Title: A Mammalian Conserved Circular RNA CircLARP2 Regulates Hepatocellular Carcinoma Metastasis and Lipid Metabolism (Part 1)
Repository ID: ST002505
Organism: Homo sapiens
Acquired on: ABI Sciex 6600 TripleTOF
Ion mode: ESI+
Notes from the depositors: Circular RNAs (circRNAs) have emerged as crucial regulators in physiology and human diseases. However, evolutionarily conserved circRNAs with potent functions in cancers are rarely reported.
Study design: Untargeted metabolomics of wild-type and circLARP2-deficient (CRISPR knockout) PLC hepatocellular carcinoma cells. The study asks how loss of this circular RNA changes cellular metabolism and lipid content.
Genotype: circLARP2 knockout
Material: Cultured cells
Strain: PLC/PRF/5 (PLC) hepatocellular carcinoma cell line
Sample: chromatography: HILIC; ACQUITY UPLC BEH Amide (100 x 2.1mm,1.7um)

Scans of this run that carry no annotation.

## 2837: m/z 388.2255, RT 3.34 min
Very strong (over 50%): 210.1821, 268.1694. Strong (15 to 50%): 251.1438, 285.2003, 285.2216, 354.1707. Medium (4 to 15%): 95.0811, 97.0049, 111.0409, 240.1913.

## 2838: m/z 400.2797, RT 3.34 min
Very strong (over 50%): 133.0600. Strong (15 to 50%): 87.0558, 211.2060. Medium (4 to 15%): 57.0686, 88.0353, 95.0838, 95.0893, 123.1188, 173.0513, 240.2349.

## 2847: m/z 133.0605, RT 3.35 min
Very strong (over 50%): 70.0670. Strong (15 to 50%): 74.0229.

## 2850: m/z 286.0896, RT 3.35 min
Very strong (over 50%): 85.0276, 120.0833. Strong (15 to 50%): 125.0881, 136.0593.

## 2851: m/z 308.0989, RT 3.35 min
Very strong (over 50%): 122.9957. Strong (15 to 50%): 60.9739, 69.0450, 69.0660, 167.0012, 177.0018, 190.0630, 206.0285, 262.0832.

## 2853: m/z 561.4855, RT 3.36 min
Very strong (over 50%): 57.0707, 83.0810, 83.0861, 95.0879, 121.1002, 133.0584, 135.1152, 137.1268, 149.1396, 211.1978.

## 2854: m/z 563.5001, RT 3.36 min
Very strong (over 50%): 563.4954. Strong (15 to 50%): 111.1209, 135.1201, 251.2373. Medium (4 to 15%): 83.0797, 83.0874, 95.0838, 97.0963, 109.0905, 135.1103.

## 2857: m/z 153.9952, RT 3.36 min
Very strong (over 50%): 43.0175.

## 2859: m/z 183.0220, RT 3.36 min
Very strong (over 50%): 98.9801, 153.9920. Strong (15 to 50%): 67.0524, 95.0413, 96.0481, 105.0311, 111.9787, 137.0609.

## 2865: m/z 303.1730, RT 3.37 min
Very strong (over 50%): 79.0540, 132.0133, 146.0529, 146.0699, 159.0870, 182.1499, 223.1202, 240.1367, 240.1498. Strong (15 to 50%): 81.0670.

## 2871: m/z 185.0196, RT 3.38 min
Very strong (over 50%): 73.0793.

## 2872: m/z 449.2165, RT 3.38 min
Very strong (over 50%): 70.0599, 86.0960, 237.1281, 302.1491, 308.2865, 375.1473, 413.1274.

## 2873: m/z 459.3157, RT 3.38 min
Very strong (over 50%): 133.0616.

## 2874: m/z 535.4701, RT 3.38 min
Very strong (over 50%): 535.3810, 535.4688.

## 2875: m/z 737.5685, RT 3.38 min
Very strong (over 50%): 737.4432. Strong (15 to 50%): 737.1876, 737.3821.

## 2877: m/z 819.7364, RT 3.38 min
Very strong (over 50%): 711.0517, 712.0488, 738.5618, 738.5923, 768.0536.

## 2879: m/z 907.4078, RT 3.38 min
Very strong (over 50%): 630.5283. Strong (15 to 50%): 630.5530, 852.4603, 873.0895.

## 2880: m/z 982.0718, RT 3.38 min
Very strong (over 50%): 715.0518. Strong (15 to 50%): 112.8876, 659.0619, 678.3936, 714.0714, 715.0856.

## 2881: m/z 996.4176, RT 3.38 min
Very strong (over 50%): 996.3096, 996.3629.

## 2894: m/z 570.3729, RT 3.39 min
Very strong (over 50%): 184.0667. Strong (15 to 50%): 549.4704, 549.5066. Medium (4 to 15%): 86.0961, 104.1101, 133.0795, 371.2141, 506.2968, 549.5165.

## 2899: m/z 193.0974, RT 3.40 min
Very strong (over 50%): 91.0537, 147.0635. Strong (15 to 50%): 107.0527, 117.0521, 119.0262, 148.0450.

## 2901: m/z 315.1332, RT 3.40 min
Very strong (over 50%): 227.1241, 240.0803, 255.1032, 255.1189. Strong (15 to 50%): 82.9453, 129.0641, 136.0560, 199.1167, 211.0795, 227.1051.

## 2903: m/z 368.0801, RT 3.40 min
Very strong (over 50%): 144.0611, 272.0981.

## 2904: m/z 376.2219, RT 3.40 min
Very strong (over 50%): 70.0623, 263.1353. Strong (15 to 50%): 44.0476, 70.0670, 263.1444, 303.1003.

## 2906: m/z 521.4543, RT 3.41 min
Very strong (over 50%): 121.1095, 184.0686.

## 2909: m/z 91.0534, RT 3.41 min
Very strong (over 50%): 65.0448. Strong (15 to 50%): 63.0208, 91.0524.

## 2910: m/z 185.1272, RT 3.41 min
Very strong (over 50%): 97.0769, 110.0835, 123.0877, 141.0962, 141.1062. Strong (15 to 50%): 58.0644, 77.0418, 123.1002, 124.9970, 155.1120.

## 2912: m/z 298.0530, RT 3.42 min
Very strong (over 50%): 136.0643. Strong (15 to 50%): 59.0473, 152.0592, 166.0710.

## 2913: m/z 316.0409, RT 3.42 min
Very strong (over 50%): 241.0939. Strong (15 to 50%): 136.0561, 252.0800, 253.0761, 256.1142, 258.0677.

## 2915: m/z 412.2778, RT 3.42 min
Very strong (over 50%): 70.0658, 146.0276.

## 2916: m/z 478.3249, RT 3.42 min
Very strong (over 50%): 104.1015, 478.3258.

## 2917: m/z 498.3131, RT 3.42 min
Very strong (over 50%): 104.1001, 104.1144, 184.0668, 222.1203, 324.7304.

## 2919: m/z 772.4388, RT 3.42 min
Very strong (over 50%): 223.9713.

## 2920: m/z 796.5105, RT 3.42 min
Very strong (over 50%): 506.6101, 738.4822.

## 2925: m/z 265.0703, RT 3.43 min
Very strong (over 50%): 136.0610. Medium (4 to 15%): 56.0488, 61.0091, 82.0315, 84.0432, 102.0173, 112.0338, 114.0568, 120.0771, 120.0848.

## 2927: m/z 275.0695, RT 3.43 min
Very strong (over 50%): 85.0238, 86.0270, 86.0387, 86.0661, 144.0442. Strong (15 to 50%): 98.0583, 107.0818, 169.0523.

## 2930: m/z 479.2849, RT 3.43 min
Very strong (over 50%): 249.1569. Strong (15 to 50%): 86.0948, 203.1323, 277.1444.

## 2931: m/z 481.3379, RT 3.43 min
Very strong (over 50%): 184.0763. Strong (15 to 50%): 463.0977.

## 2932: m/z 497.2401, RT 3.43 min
Very strong (over 50%): 184.0649, 362.1516. Strong (15 to 50%): 104.0456, 177.0262, 177.0486, 196.0689, 231.1081, 249.1214.

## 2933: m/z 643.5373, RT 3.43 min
Very strong (over 50%): 341.3051. Strong (15 to 50%): 555.0680.

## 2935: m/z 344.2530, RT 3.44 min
Very strong (over 50%): 45.0332, 86.0947, 184.1200. Strong (15 to 50%): 72.0772, 169.0941, 184.0704, 207.0866, 300.1105, 327.0562.

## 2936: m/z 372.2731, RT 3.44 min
Very strong (over 50%): 136.0576, 137.0494.

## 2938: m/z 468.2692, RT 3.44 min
Very strong (over 50%): 104.1071, 137.0461, 184.0666, 184.0856. Strong (15 to 50%): 133.0810, 184.0723, 195.0370.

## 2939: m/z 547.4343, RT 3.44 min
Very strong (over 50%): 95.0851, 137.0379.

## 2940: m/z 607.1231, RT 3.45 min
Very strong (over 50%): 285.0411, 340.0416, 431.0722, 431.1014. Strong (15 to 50%): 71.0348, 73.0348, 179.0415, 286.0550, 287.0446, 339.0473.

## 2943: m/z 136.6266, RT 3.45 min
Very strong (over 50%): 110.0347, 119.0352. Strong (15 to 50%): 55.0308, 82.0416, 92.0270, 94.0425. Medium (4 to 15%): 67.0271, 120.0154. Weak (up to 4%): 40.0165, 43.0304.

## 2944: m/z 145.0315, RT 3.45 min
Very strong (over 50%): 118.0637. Strong (15 to 50%): 44.9785.

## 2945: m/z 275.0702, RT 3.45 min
Very strong (over 50%): 86.0582, 116.0144, 144.0491. Strong (15 to 50%): 85.0275, 86.0347, 86.0882, 98.0568, 100.0230, 125.0707, 128.0474.

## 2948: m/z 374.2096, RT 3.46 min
Very strong (over 50%): 137.0428, 254.1477. Strong (15 to 50%): 86.0895, 86.0973, 115.0327, 137.0329, 161.1317, 179.0471, 196.1788, 340.1737.

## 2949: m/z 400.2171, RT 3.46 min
Very strong (over 50%): 143.0826, 169.1032, 240.1301. Strong (15 to 50%): 161.0925, 280.0924, 283.1699, 400.2113.

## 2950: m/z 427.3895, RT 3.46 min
Very strong (over 50%): 427.3922. Strong (15 to 50%): 72.0832, 84.0804, 120.0801, 137.0493, 161.1353, 410.3330.

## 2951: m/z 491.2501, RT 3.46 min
Very strong (over 50%): 86.0960.

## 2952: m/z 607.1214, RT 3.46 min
Very strong (over 50%): 285.0505, 285.0671, 338.0544, 447.0690. Strong (15 to 50%): 177.0409, 283.0587, 339.0395, 391.0410, 393.0554, 431.0721.

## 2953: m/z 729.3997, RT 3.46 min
Very strong (over 50%): 606.0666. Strong (15 to 50%): 605.0638, 607.0737.

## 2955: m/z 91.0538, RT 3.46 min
Very strong (over 50%): 65.0413. Strong (15 to 50%): 91.0563.

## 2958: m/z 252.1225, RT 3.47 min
Very strong (over 50%): 123.0486, 135.0759. Strong (15 to 50%): 119.0429, 206.1151.

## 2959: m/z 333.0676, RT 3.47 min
Very strong (over 50%): 136.0592, 204.0062.

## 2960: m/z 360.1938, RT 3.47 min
Very strong (over 50%): 182.1479, 223.1138, 240.1367, 257.1765. Strong (15 to 50%): 85.0224, 97.0076, 97.0588, 116.0144, 205.1056, 223.1285.

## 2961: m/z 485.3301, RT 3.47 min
Very strong (over 50%): 147.0702, 147.0804, 218.1088. Strong (15 to 50%): 130.0460, 137.0395.

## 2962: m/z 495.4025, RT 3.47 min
Very strong (over 50%): 109.0978, 137.0411, 156.0828, 177.0390.
